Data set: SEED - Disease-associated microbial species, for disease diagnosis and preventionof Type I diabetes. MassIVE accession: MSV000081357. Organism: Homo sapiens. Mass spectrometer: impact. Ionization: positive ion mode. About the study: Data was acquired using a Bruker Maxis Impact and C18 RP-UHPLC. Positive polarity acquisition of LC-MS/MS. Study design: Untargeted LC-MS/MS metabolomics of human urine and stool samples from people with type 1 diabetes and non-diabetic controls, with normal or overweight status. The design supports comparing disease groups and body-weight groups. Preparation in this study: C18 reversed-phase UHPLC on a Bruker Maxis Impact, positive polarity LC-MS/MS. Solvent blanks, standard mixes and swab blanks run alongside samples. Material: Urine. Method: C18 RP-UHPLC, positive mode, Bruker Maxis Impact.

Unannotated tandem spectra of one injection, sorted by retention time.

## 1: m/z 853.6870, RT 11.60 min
#m/z,I(rel)
832.5866,1
832.9219,1
849.8287,1
850.0798,2
850.3315,1
850.5814,1
853.6866,100

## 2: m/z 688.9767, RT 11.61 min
#m/z,I(rel)
686.8139,84
687.1486,100

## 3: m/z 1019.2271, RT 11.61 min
#m/z,I(rel)
117.0919,1
795.5466,1
1015.6996,1
1016.2402,1
1016.6974,1
1017.7061,4
1019.2255,100

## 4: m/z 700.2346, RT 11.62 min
#m/z,I(rel)
117.0932,9
226.9557,21
380.2546,13
389.2570,20
438.2953,15
447.3011,15
467.3161,15
496.3387,12
505.3439,17
525.3632,9
563.3864,16
621.4258,18
679.4711,24
700.2343,100

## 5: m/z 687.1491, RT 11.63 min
#m/z,I(rel)
684.4655,1
684.6600,1
684.8647,1
685.4705,1
687.1485,100

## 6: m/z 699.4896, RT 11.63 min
#m/z,I(rel)
226.9556,11
389.2566,15
409.2763,9
438.2943,10
447.2979,16
505.3414,12
563.3842,10
621.4264,15
679.4738,14
680.4703,10
696.1472,9
696.4821,18
696.8168,9
699.4808,100

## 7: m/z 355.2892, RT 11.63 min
#m/z,I(rel)
80.9501,5
355.2890,100

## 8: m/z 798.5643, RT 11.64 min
#m/z,I(rel)
438.2959,3
496.3418,3
525.3592,3
780.0313,8
780.2839,15
780.5355,13
780.7847,8
781.0370,4
794.7903,4
795.0447,5
795.2932,3
795.5507,11
796.5489,4
798.5631,100

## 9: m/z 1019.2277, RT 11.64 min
#m/z,I(rel)
679.4698,1
795.5607,1
993.6807,1
994.0181,1
1015.7129,1
1016.6759,1
1016.7506,1
1017.3738,1
1017.7048,3
1019.2258,100

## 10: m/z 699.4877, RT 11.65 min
#m/z,I(rel)
226.9558,15
389.2572,12
438.2941,10
447.3020,19
467.3159,11
505.3431,13
525.3577,9
563.3842,13
621.4236,17
679.4686,24
696.1451,12
696.4799,24
696.8173,13
699.4819,100

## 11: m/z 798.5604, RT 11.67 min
#m/z,I(rel)
438.2967,4
467.3140,5
496.3389,5
780.0343,9
780.2811,15
780.5349,15
780.7863,9
781.0369,4
794.7944,6
795.0433,6
795.2911,4
795.5551,11
796.5521,5
798.5621,100

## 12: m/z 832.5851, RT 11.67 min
#m/z,I(rel)
783.5507,4
783.8860,6
784.2179,4
813.0559,6
813.3042,12
813.5558,10
813.8029,6
816.8082,7
817.0583,8
817.3079,5
828.5623,4
828.8197,5
829.2366,5
832.5861,100

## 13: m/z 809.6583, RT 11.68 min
#m/z,I(rel)
783.5505,13
783.8858,19
784.2200,13
784.5522,8
784.8872,3
791.0383,3
791.2879,6
791.5406,5
791.7877,3
805.8006,4
806.0488,5
806.2985,4
806.5499,3
809.6583,100

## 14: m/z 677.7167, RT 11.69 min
#m/z,I(rel)
365.1413,14
409.2722,13
438.2953,10
447.3024,8
467.3157,13
496.3372,11
496.8365,8
525.3542,7
674.2098,9
675.4524,11
675.6526,16
675.8550,18
676.0574,14
677.7183,100

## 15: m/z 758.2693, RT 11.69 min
#m/z,I(rel)
687.1486,5
688.6318,7
721.4926,4
721.7435,5
743.5053,6
743.7590,9
744.0118,7
754.5142,11
754.7621,14
755.0132,18
755.2646,11
755.5168,11
756.0214,5
758.2683,100

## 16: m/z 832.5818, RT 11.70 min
#m/z,I(rel)
783.8844,5
784.2177,4
784.5512,4
813.0510,5
813.3046,8
813.5533,9
813.8038,5
816.5585,5
816.8058,6
817.0590,7
828.8121,3
829.2414,4
829.5696,4
832.5845,100

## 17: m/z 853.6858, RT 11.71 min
#m/z,I(rel)
832.2485,1
832.5850,1
832.9191,1
849.8257,1
850.0783,1
850.3292,1
850.5819,1
853.6857,100

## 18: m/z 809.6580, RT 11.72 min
#m/z,I(rel)
783.5521,4
783.8856,5
784.2197,4
784.5555,2
784.8891,1
791.0392,1
791.2890,2
791.5390,1
791.7930,1
805.7985,1
806.0516,2
806.3013,1
806.5515,1
809.6588,100

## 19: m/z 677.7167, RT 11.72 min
#m/z,I(rel)
365.1444,14
409.2736,10
438.2957,9
447.3026,8
467.3181,10
496.3371,7
525.3583,9
674.2090,10
674.4644,11
675.4595,15
675.6552,22
675.8564,15
676.0540,11
677.7181,100

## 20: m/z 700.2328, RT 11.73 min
#m/z,I(rel)
226.9562,23
389.2590,19
409.2763,17
447.2984,19
467.3161,15
496.3356,13
505.3409,20
563.3843,18
621.4287,19
679.4717,24
696.4792,17
696.8142,23
697.1470,13
700.2344,100

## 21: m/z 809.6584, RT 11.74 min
#m/z,I(rel)
783.5515,2
783.8853,3
784.2194,2
784.5547,1
791.0392,1
791.2886,1
791.5400,1
791.7881,1
805.7980,1
806.0523,1
806.3002,1
806.5533,1
809.6583,100

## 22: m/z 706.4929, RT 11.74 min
#m/z,I(rel)
158.9679,3
226.9563,8
686.8141,100
687.1475,96
687.4807,49
687.8177,25
688.1501,8
688.4747,13
688.7222,14
688.9766,9
689.2238,6
703.2297,3
703.4776,3
706.4935,78

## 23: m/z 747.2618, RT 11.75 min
#m/z,I(rel)
710.7374,6
710.9919,5
732.4969,6
732.7480,10
732.9978,8
733.2538,5
743.5109,12
743.7568,22
744.0084,20
744.1877,6
744.2612,16
744.5103,11
744.7664,6
747.2625,100

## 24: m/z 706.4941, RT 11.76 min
#m/z,I(rel)
158.9668,2
226.9548,7
686.8112,65
687.1462,68
687.4791,33
687.8123,13
688.1495,6
688.4727,9
688.7238,11
688.9747,10
689.2207,5
703.2391,2
703.4811,3
706.4938,100

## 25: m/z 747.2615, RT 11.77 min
#m/z,I(rel)
710.9847,6
731.2854,7
731.4895,7
731.6942,5
732.5051,7
732.7507,11
733.0049,7
733.2508,6
743.5053,11
743.7607,20
744.0057,21
744.2567,12
744.5103,14
747.2619,100

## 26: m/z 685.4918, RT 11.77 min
#m/z,I(rel)
409.2740,39
438.2924,41
467.3116,50
496.3384,48
666.4619,39
666.7062,39
666.9625,64
681.8615,43
682.4650,41
682.5809,100

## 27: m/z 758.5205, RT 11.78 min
#m/z,I(rel)
687.1466,5
721.7476,4
721.9974,4
743.5037,5
747.2621,6
747.5102,4
748.9031,4
754.7614,7
754.8616,4
755.0122,10
755.2734,8
755.5129,7
756.5150,5
758.5201,100

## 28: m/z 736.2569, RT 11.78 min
#m/z,I(rel)
687.1461,9
687.4833,12
721.4935,15
721.7421,22
721.9969,15
722.2430,12
732.5009,21
732.7495,41
733.0010,54
733.2520,36
733.5013,20
733.7508,12
734.4985,11
736.2541,100

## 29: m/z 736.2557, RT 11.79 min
#m/z,I(rel)
687.1413,8
687.4865,9
699.7304,8
721.4905,9
721.7433,18
721.9946,13
722.4854,8
732.5009,23
732.7508,42
732.9992,39
733.2530,27
733.5033,18
733.7487,8
736.2543,100

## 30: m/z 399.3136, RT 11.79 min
#m/z,I(rel)
129.9896,16
399.3137,100

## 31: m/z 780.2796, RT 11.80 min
#m/z,I(rel)
409.2733,5
438.2915,5
467.3138,4
496.3370,4
525.3575,4
644.6049,4
747.2595,6
747.5139,5
776.5327,8
776.7773,6
777.0344,5
778.2036,7
778.5393,8
780.2820,100

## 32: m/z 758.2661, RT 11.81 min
#m/z,I(rel)
743.4991,3
747.0123,5
748.9030,4
754.5187,7
754.7648,10
754.8560,3
754.8934,4
755.0153,10
755.2630,6
755.5075,5
756.1875,4
756.2582,4
756.5172,5
758.2675,100

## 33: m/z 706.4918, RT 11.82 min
#m/z,I(rel)
226.9546,3
686.8107,13
687.1451,12
687.4803,7
687.8138,3
688.4748,5
688.7236,6
688.9692,4
689.2266,2
689.4786,1
703.2345,1
703.4857,2
704.8712,1
706.4935,100

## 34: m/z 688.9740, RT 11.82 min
#m/z,I(rel)
686.8112,85
687.1457,100
688.9738,11

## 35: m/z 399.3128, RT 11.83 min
#m/z,I(rel)
129.9909,16
399.3134,100

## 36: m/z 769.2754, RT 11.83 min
#m/z,I(rel)
226.9548,17
736.2549,8
765.5240,7
765.6304,16
765.7726,7
766.0170,7
766.5112,17
766.6333,13
766.7136,13
766.9071,9
767.1108,8
767.5215,8
767.6380,7
769.2747,100

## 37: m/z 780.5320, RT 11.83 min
#m/z,I(rel)
438.2954,6
467.3167,4
644.6040,5
747.2618,8
747.5130,5
769.0248,5
769.2721,8
776.7780,5
777.0292,6
777.5252,5
778.2036,9
778.5312,10
778.8718,11
780.5325,100

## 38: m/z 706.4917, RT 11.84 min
#m/z,I(rel)
226.9558,2
686.8113,5
687.1447,5
687.4781,3
687.8148,1
688.4712,3
688.7224,4
688.9726,3
689.2252,2
702.9853,1
703.2274,1
703.4844,1
704.8767,1
706.4932,100

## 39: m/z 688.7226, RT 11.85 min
#m/z,I(rel)
686.8105,88
687.1446,100
688.7222,20

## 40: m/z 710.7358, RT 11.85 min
#m/z,I(rel)
644.6003,3
686.8102,24
687.1453,28
687.4801,14
687.8120,6
706.4919,7
706.8276,32
707.1625,100
707.4955,54
707.5846,3
707.8304,17
708.1668,6
708.4869,2
710.7363,37

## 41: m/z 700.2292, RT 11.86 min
#m/z,I(rel)
226.9549,42
380.2540,10
389.2570,10
409.2732,13
438.2901,9
447.2964,12
467.3165,21
496.3333,12
679.4666,14
684.6558,9
688.4722,11
688.7219,12
696.8176,12
700.2307,100

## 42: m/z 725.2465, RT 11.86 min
#m/z,I(rel)
706.1585,83
706.4929,100
706.8273,60
707.1604,24
710.7375,22
710.9847,13
721.4926,13
721.7407,44
721.9946,52
722.2452,31
722.4910,27
722.6829,21
722.8839,19
725.2458,72

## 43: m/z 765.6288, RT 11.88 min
#m/z,I(rel)
226.9548,2
736.2518,1
747.0082,5
747.2592,8
747.5102,6
747.7603,4
748.0088,1
748.8890,1
749.0981,1
762.0146,1
762.5233,1
763.5178,1
763.8577,1
765.6286,100

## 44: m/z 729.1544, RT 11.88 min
#m/z,I(rel)
706.1592,100
706.4941,100
706.8278,65
707.1600,32
707.4958,14
710.4874,12
710.7369,16
710.9858,15
711.2378,7
725.4957,28
725.5955,10
725.7480,30
725.9974,17
726.6003,8

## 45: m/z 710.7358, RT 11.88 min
#m/z,I(rel)
644.6039,2
686.8102,8
687.1451,8
687.4821,6
687.8154,2
706.4888,6
706.8268,33
707.1617,100
707.4953,55
707.5905,2
707.8297,19
708.1637,5
708.4926,4
710.7361,20

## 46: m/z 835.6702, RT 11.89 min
#m/z,I(rel)
226.9559,4
816.5568,4
816.8054,8
817.0553,8
817.3043,6
817.5602,5
817.9060,4
832.2464,68
832.5817,100
832.9160,77
833.2494,43
833.5818,18
833.9163,8
835.6717,91

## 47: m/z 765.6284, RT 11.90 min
#m/z,I(rel)
226.9548,1
747.0065,2
747.2598,3
747.5119,2
747.7593,2
748.0129,1
763.8660,1
765.6286,100

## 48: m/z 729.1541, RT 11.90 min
#m/z,I(rel)
706.1567,94
706.4908,100
706.8277,70
707.1606,37
707.4932,15
710.4824,8
710.7358,11
710.9850,11
725.2429,7
725.4973,29
725.5933,8
725.7470,23
726.0016,13
726.2462,6

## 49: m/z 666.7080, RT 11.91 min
#m/z,I(rel)
158.9682,3
226.9548,9
265.9641,2
663.1978,3
663.4611,12
663.5569,9
663.7037,5
663.8398,7
663.9527,4
664.0434,8
664.2471,8
664.4742,7
664.6156,3
666.7075,100

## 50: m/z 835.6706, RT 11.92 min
#m/z,I(rel)
226.9551,3
816.5541,6
816.8022,11
817.0529,9
817.3069,6
817.5613,5
817.9079,5
832.2460,79
832.5805,100
832.9148,80
833.2499,41
833.5827,20
833.9187,8
835.6701,87

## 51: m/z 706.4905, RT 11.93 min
#m/z,I(rel)
226.9538,1
688.4708,1
688.7202,2
688.9699,1
689.2231,1
703.2300,1
703.4816,1
703.7321,1
704.8692,1
706.4910,100

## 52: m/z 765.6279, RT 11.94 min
#m/z,I(rel)
747.0101,1
747.2573,1
747.5103,1
747.7587,1
765.6275,100

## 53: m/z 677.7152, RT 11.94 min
#m/z,I(rel)
226.9537,2
327.2342,2
337.1100,4
365.1400,8
609.4863,2
673.9622,2
674.2088,3
674.4543,3
674.7015,3
675.4500,7
675.6489,7
675.8505,9
676.0565,8
677.7147,100

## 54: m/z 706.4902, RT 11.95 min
#m/z,I(rel)
226.9545,1
467.3128,1
688.4697,1
688.7219,2
688.9700,1
689.2203,1
703.2284,1
703.4825,1
704.8676,1
706.4904,100

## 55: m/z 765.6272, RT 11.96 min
#m/z,I(rel)
747.0086,1
747.2560,1
747.5052,1
747.7586,1
765.6268,100

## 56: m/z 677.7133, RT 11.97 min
#m/z,I(rel)
158.9679,2
226.9535,3
337.1078,4
365.1396,6
609.4863,2
666.6474,2
674.2068,3
674.4646,2
674.9547,2
675.4517,8
675.6510,11
675.8492,12
676.0482,7
677.7139,100

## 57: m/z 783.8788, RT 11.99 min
#m/z,I(rel)
747.2559,4
769.0217,7
769.2734,13
769.5211,11
769.7681,7
770.0251,4
780.0272,12
780.2787,28
780.5267,36
780.7800,24
781.0291,13
781.2783,7
781.5294,5
783.8802,100

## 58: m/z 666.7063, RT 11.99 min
#m/z,I(rel)
158.9664,3
226.9542,2
256.9666,2
265.9680,2
663.2025,3
663.4677,14
663.5603,10
663.7011,3
663.8481,3
664.2451,3
664.4708,6
664.5618,5
664.6437,4
666.7069,100

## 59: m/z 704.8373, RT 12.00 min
#m/z,I(rel)
226.9544,100
679.4612,18
688.4684,46
688.7203,69
688.9682,75
689.2210,38
701.4707,19
701.8658,28
702.0682,34
702.2635,46
702.4678,42
702.7284,17
702.9782,54
703.2299,81

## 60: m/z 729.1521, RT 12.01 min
#m/z,I(rel)
706.1558,90
706.4898,100
706.8238,63
707.1581,31
707.4933,15
707.8245,4
714.2339,5
725.2482,6
725.4951,23
725.7464,14
725.8378,5
725.9945,9
726.2500,5
726.5007,4

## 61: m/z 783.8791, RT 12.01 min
#m/z,I(rel)
747.2569,6
769.0192,9
769.2708,13
769.5201,14
769.7719,8
770.0237,4
780.0281,15
780.2773,32
780.5267,41
780.7762,26
781.0276,14
781.2789,7
781.5307,6
783.8788,100

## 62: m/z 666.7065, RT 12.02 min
#m/z,I(rel)
226.9550,5
663.2035,3
663.3815,2
663.4635,11
663.5620,9
663.7132,3
663.8312,2
663.9539,2
664.0421,4
664.2418,4
664.4742,5
664.5541,6
664.8016,2
666.7048,100

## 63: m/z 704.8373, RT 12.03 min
#m/z,I(rel)
226.9538,98
679.4646,23
688.4686,59
688.7181,100
688.9705,59
689.2188,42
701.8624,29
702.0654,53
702.2637,49
702.4638,51
702.6646,27
702.7289,25
702.9781,58
703.2285,71

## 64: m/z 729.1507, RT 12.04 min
#m/z,I(rel)
706.1542,90
706.4884,100
706.8237,66
707.1584,32
707.4923,12
707.8252,5
713.9866,4
714.2355,5
725.4953,24
725.7429,13
725.8375,9
725.9965,10
726.1706,7
726.2446,5

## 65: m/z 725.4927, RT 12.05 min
#m/z,I(rel)
706.1544,91
706.4892,100
706.8240,57
707.1569,25
707.4923,10
713.6742,3
713.8769,3
721.9883,3
722.2741,6
722.4783,12
722.6780,8
722.8793,8
723.0819,4
725.4960,41

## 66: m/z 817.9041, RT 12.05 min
#m/z,I(rel)
780.2698,3
780.5218,3
784.0297,4
784.2809,3
802.2881,4
802.5364,4
805.5416,5
805.7950,5
806.0474,6
814.5465,4
815.2285,3
815.5494,3
816.2380,3
817.9020,100

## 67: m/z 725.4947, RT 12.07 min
#m/z,I(rel)
688.7217,3
706.1531,93
706.4882,100
706.8228,63
707.1575,23
707.4891,12
713.6720,4
722.2755,5
722.4805,14
722.6795,8
722.8773,7
723.0743,4
723.4857,3
725.4942,52

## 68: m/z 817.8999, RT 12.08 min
#m/z,I(rel)
780.2762,4
780.5184,4
783.7759,4
802.0424,3
802.2881,4
802.5374,5
805.5377,5
805.7917,9
806.0413,6
814.5413,3
814.8851,3
815.2238,4
815.5554,5
817.9008,100

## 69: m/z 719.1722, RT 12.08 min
#m/z,I(rel)
438.2914,42
447.2969,41
505.3338,40
621.4210,45
679.4664,45
699.4729,39
699.7249,64
699.9752,39
703.2325,43
715.4845,67
715.8215,100
716.0143,38
716.1531,79
716.4843,56

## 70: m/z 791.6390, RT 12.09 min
#m/z,I(rel)
510.2629,2
758.2593,4
758.5107,4
758.7609,2
772.5169,3
772.7676,5
773.0197,5
773.2716,4
780.2750,2
788.0261,2
788.2701,2
788.5419,3
789.5303,3
791.6382,100

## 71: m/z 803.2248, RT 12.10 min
#m/z,I(rel)
226.9532,4
769.2657,6
769.7692,4
783.5352,21
783.7750,17
783.8775,15
784.0306,18
784.2120,8
784.2854,9
784.5334,8
784.7726,4
791.2783,4
801.5420,9
803.2240,100

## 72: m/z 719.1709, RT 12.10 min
#m/z,I(rel)
505.3381,41
621.4187,47
679.4633,42
699.7211,49
699.9695,43
702.9734,44
703.2273,56
705.0659,45
715.4852,56
715.8157,100
716.0135,43
716.1550,84
716.4807,47
717.4720,42

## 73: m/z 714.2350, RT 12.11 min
#m/z,I(rel)
677.4630,10
677.7153,11
699.7268,12
699.9784,10
705.0623,11
710.6680,10
710.7314,17
710.8715,17
710.9775,22
711.0726,17
711.2598,17
711.4730,27
712.4818,11
714.2335,100

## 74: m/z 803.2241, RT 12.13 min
#m/z,I(rel)
226.9531,6
769.0128,5
769.5169,7
769.7664,5
783.5325,18
783.7765,19
783.8738,9
784.0258,17
784.2159,6
784.2763,12
784.5309,9
791.2780,6
801.5510,9
803.2245,100

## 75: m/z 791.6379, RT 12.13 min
#m/z,I(rel)
226.9512,2
510.2669,4
758.0126,3
758.2600,4
758.5116,4
758.7596,2
772.5203,3
772.7706,6
773.0245,5
773.2684,4
773.5229,2
780.2685,2
788.5281,3
791.6389,100

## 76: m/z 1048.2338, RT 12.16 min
#m/z,I(rel)
158.9654,11
226.9528,39
294.9387,4
362.9278,8
430.9133,8
498.8920,3
908.5635,9
909.5651,4
910.5707,3
1044.5961,10
1045.0989,9
1045.6053,5
1046.1122,4
1048.2299,100

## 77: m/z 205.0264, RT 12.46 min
#m/z,I(rel)
84.9604,100
98.9871,56
102.9706,21
105.0339,17
116.9980,25
132.9689,14
135.0089,24
144.9921,17
150.9825,15
153.0181,15
156.9767,15
163.0050,39
174.9861,32
184.9704,21
